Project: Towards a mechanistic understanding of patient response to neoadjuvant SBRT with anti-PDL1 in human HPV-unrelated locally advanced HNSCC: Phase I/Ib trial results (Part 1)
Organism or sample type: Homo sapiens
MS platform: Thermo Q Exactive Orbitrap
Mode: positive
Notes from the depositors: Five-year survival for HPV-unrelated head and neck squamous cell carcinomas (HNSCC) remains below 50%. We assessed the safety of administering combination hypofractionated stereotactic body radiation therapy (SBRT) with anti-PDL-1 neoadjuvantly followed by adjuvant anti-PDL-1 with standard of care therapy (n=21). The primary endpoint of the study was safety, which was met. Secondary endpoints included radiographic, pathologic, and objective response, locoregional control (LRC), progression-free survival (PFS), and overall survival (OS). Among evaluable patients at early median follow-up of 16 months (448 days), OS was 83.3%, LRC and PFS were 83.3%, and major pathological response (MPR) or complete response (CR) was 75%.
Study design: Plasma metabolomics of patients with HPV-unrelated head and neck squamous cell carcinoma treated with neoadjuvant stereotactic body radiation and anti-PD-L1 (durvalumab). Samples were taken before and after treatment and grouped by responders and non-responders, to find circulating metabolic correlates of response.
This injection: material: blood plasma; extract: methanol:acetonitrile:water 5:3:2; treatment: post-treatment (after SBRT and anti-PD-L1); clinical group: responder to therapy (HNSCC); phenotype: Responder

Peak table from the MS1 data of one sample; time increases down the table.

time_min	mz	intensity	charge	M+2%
4.03	132.004	5.5e4	-	-
4.03	174.112	4.6e4	-	-
4.04	193.989	1.4e5	-	-
4.04	269.211	6.6e4	-	-
4.04	164.070	3.8e4	-	-
4.04	82.015	4.3e4	-	-
4.05	165.994	8.2e4	-	-
4.05	329.918	4.3e4	-	-
4.05	125.060	4.0e4	-	-
4.05	112.520	1.3e5	-	-
4.05	125.964	4.8e4	-	-
4.05	83.040	4.7e4	-	-
4.05	115.087	3.6e4	-	-
4.06	140.070	1.0e5	-	-
4.06	181.072	4.7e4	-	-
4.07	216.123	4.0e4	-	-
4.07	70.013	3.3e4	-	-
4.08	538.163	8.9e4	-	-
4.08	328.983	5.8e4	-	-
4.08	201.972	5.5e4	-	-
4.08	127.073	4.5e4	-	-
4.08	173.078	2.2e5	-	-
4.08	190.071	1.7e5	-	-
4.08	185.023	1.3e5	-	-
4.08	161.050	8.6e4	-	-
4.08	329.030	7.1e4	-	-
4.08	288.003	6.1e4	-	-
4.08	326.937	5.3e4	-	-
4.08	271.916	4.1e4	-	-
4.08	253.972	3.8e4	-	-
4.08	127.112	3.6e4	-	-
4.09	485.112	5.4e4	-	-
4.09	188.092	4.3e4	-	-
4.09	559.131	4.2e4	-	-
4.11	241.104	8.1e4	-	-
4.11	337.074	3.5e4	-	-
4.11	190.967	2.0e5	-	-
4.11	149.071	1.4e5	-	-
4.11	215.984	9.6e4	-	-
4.11	140.070	9.0e4	-	-
